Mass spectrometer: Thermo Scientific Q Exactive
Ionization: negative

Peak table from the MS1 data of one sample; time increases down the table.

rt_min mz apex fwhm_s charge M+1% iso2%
13.34 256.086 5.9e4 23 - - -
13.34 157.050 4.5e4 60 - - -
13.34 74.988 4.0e4 46 - - -
13.36 162.068 1.1e5 10 - - -
13.36 338.004 1.1e5 14 - - -
13.36 285.120 1.0e5 10 - - -
13.36 99.009 5.8e4 87 - - -
13.36 349.119 4.0e4 9 - - -
13.36 159.066 3.8e4 114 - - -
13.36 441.193 3.8e4 10 - - -
13.39 205.867 1.4e5 77 - - -
13.39 250.981 1.1e5 42 - - -
13.39 246.041 1.0e5 19 - - -
13.39 221.030 8.6e4 34 - - -
13.39 200.041 6.7e4 27 - - -
13.39 124.905 5.6e4 47 - - -
13.39 196.072 4.0e4 134 - - -
13.41 111.020 3.5e5 102 - - -
13.41 212.834 3.2e5 29 - - -
13.41 214.833 2.7e5 26 - - -
13.41 174.008 1.8e5 27 - - -
13.41 247.990 1.3e5 41 - - -
13.41 260.062 1.1e5 26 - - -
13.41 369.993 8.1e4 21 - - -
13.41 216.830 7.8e4 24 - - -
13.41 316.052 7.1e4 22 - - -
13.41 236.879 5.6e4 41 - - -
13.41 317.129 5.4e4 22 - - -
13.41 237.950 5.2e4 54 - - -
13.41 252.978 4.5e4 42 - - -
13.41 257.015 4.3e4 40 - - -
13.41 303.055 3.8e4 20 - - -
13.44 118.010 3.8e5 21 - - -
13.44 217.835 2.2e5 84 - - -
13.44 92.975 2.0e5 99 - - -
13.44 232.979 1.5e5 75 - - -
13.44 232.924 1.1e5 34 - - -
13.44 298.022 8.6e4 30 - - -
13.44 141.071 8.3e4 14 - - -
13.44 282.057 7.4e4 30 - - -
13.44 123.946 6.4e4 11 - - -
13.44 293.028 4.5e4 27 - - -
13.44 207.865 4.1e4 67 - - -
13.44 155.947 3.8e4 77 - - -
13.46 202.028 1.3e5 73 - - -
13.46 160.025 1.1e5 7 - - -
13.46 234.975 8.2e4 85 - - -
13.46 173.957 7.8e4 59 - - -
13.46 123.858 5.9e4 16 - - -
13.46 174.954 5.6e4 78 - - -
13.46 342.065 5.0e4 26 - - -
13.46 125.855 4.6e4 16 - - -
13.48 118.092 3.9e5 10 - - -
13.48 195.088 2.0e5 7 - - -
13.48 116.035 7.5e4 59 - - -
13.48 175.995 5.8e4 91 - - -
13.51 154.947 3.9e5 77 - - -
13.51 196.994 3.8e5 77 - - -
13.51 77.015 1.8e5 13 - - -
13.51 224.165 8.6e4 88 - - -
13.51 232.014 7.5e4 14 - - -
13.51 472.207 4.7e4 18 - - -
13.51 199.055 4.5e4 10 - - -
13.51 216.036 4.2e4 11 - - -
13.51 147.030 4.2e4 29 - - -
13.53 334.177 1.5e5 13 1 17 -
13.53 156.028 6.5e4 13 - - -
13.53 197.994 4.0e4 61 - - -
13.53 171.020 3.8e4 124 - - -
13.53 126.056 3.8e4 102 - - -
13.55 74.004 6.1e4 17 - - -
13.55 127.051 4.4e4 11 - - -
13.55 159.023 3.8e4 36 - - -
13.58 155.975 8.4e4 21 - - -
13.60 272.108 2.9e5 11 - - -
13.60 217.976 1.6e5 21 - - -
13.60 242.097 1.4e5 18 - - -
13.60 128.035 1.3e5 18 - - -
13.60 102.056 1.2e5 23 - - -
13.60 173.986 1.0e5 23 - - -
13.60 355.978 7.6e4 55 - - -
13.60 279.997 6.1e4 30 - - -
13.63 245.075 3.6e5 14 1 7 -
13.63 77.015 1.8e5 10 - - -
13.63 104.001 1.6e5 16 - - -
13.63 285.001 1.3e5 18 - - -
13.63 321.061 5.2e4 13 - - -
13.63 314.945 4.2e4 60 - - -
13.65 320.047 2.7e5 40 1 9 -
13.65 104.069 1.9e5 16 - - -
13.65 116.921 1.0e5 13 - - -
13.65 261.040 5.2e4 16 - - -
13.65 238.951 4.2e4 13 - - -
13.65 105.032 4.1e4 16 - - -
13.67 189.013 2.4e5 14 - - -
13.67 85.999 1.1e5 110 - - -
13.67 462.114 1.1e5 7 - - -
13.67 100.933 1.0e5 20 - - -
13.67 284.919 1.0e5 18 - - -
13.67 279.000 7.7e4 41 - - -
13.67 94.972 7.2e4 79 - - -
13.67 415.141 6.4e4 18 - - -
13.67 97.931 5.2e4 30 - - -
13.67 208.020 5.1e4 14 - - -
13.67 117.919 3.9e4 14 - - -
13.67 200.023 3.9e4 16 - - -
13.70 416.144 4.3e5 17 - - -
13.70 231.059 3.1e5 13 - - -
13.70 290.119 2.0e5 16 - - -
13.70 116.888 1.7e5 10 - - -
13.70 194.820 1.5e5 10 - - -
13.70 116.969 1.4e5 14 - - -
13.70 203.960 1.4e5 14 - - -
13.70 234.958 1.3e5 23 - - -
13.70 194.993 1.3e5 16 - - -
13.70 344.027 7.1e4 14 - - -
13.70 113.926 6.4e4 20 - - -
13.70 134.845 6.2e4 16 - - -
13.70 307.046 5.8e4 11 - - -
13.70 134.945 5.5e4 13 - - -
13.70 389.126 5.0e4 20 - - -
13.70 268.041 4.8e4 13 - - -
13.70 403.064 4.1e4 13 - - -
13.72 262.024 1.5e5 16 - - -
13.72 202.003 1.5e5 16 - - -
13.72 140.964 8.8e4 18 - - -
13.72 316.116 6.7e4 6 - - -
13.72 216.902 6.3e4 10 - - -
13.72 356.977 6.2e4 18 - - -
13.72 247.024 5.0e4 11 - - -
13.74 186.038 3.1e5 14 - - -
13.74 132.923 1.5e5 18 - - -
13.74 186.026 5.6e4 14 - - -
13.74 197.902 4.4e4 17 - - -
13.77 314.930 3.9e5 18 1 17 7
13.77 350.860 1.3e5 21 - - -
13.77 103.040 1.2e5 68 - - -
13.77 159.992 9.1e4 16 - - -
13.77 144.028 6.4e4 14 - - -
13.77 284.006 6.3e4 14 - - -
13.77 458.191 6.0e4 13 - - -
13.77 471.084 5.2e4 11 - - -
13.77 161.994 4.7e4 14 - - -
13.79 246.047 5.9e4 17 - - -
13.82 273.883 3.5e5 17 - - -
13.82 196.902 3.4e5 18 - - -
13.82 203.023 2.8e5 70 - - -
13.82 196.904 2.4e5 18 1 16 -
13.82 223.984 1.7e5 4 - - -
13.82 176.895 1.1e5 20 - - -
13.82 274.880 9.8e4 17 - - -
13.82 193.910 9.3e4 41 - - -
13.82 270.888 9.1e4 17 - - -
13.82 393.101 4.0e4 14 - - -
13.84 129.055 3.7e5 313 - - -
13.84 118.927 3.6e5 27 - - -
13.84 218.942 2.8e5 27 - - -
13.84 166.014 9.1e4 34 - - -
13.84 238.891 9.1e4 10 - - -
13.84 276.931 7.4e4 8 - - -
13.84 337.917 6.6e4 8 - - -
13.84 122.024 5.7e4 56 - - -
13.86 132.900 3.7e5 23 - - -
13.86 88.988 2.5e5 11 - - -
13.86 178.963 2.2e5 10 - - -
13.86 336.859 1.9e5 8 - - -
13.86 156.926 1.4e5 7 - - -
13.86 178.950 1.3e5 10 - - -
13.86 100.926 1.1e5 27 - - -
13.86 218.905 1.1e5 8 - - -
13.86 227.830 7.0e4 7 - - -
13.86 332.837 6.5e4 6 - - -
13.86 112.040 5.6e4 123 - - -
13.86 171.910 5.2e4 7 - - -
13.86 98.924 5.0e4 7 - - -
13.86 110.036 5.0e4 53 - - -
13.86 256.852 4.5e4 6 - - -
13.86 409.000 4.3e4 6 - - -
13.86 180.890 4.1e4 6 - - -
13.89 330.841 3.9e5 8 - - -
13.89 257.845 3.8e5 6 - - -
13.89 254.949 3.2e5 8 - - -
13.89 175.937 2.6e5 7 1 22 -
13.89 254.894 2.6e5 6 - - -
13.89 276.842 2.5e5 6 - - -
13.89 292.895 2.5e5 8 - - -
13.89 314.877 2.3e5 8 - - -
13.89 198.881 2.2e5 7 - - -
13.89 274.862 1.7e5 6 - - -
13.89 118.942 1.7e5 10 - - -
13.89 180.882 1.6e5 6 - - -
13.89 176.917 1.5e5 6 - - -
13.89 198.883 1.3e5 6 - - -
13.89 176.933 1.3e5 7 - - -
13.89 236.883 1.2e5 6 - - -
13.89 450.791 1.1e5 6 - - -
13.89 314.864 9.0e4 6 - - -
13.89 176.934 8.3e4 6 - - -
13.89 177.888 7.4e4 6 - - -
13.89 98.987 7.0e4 6 - - -
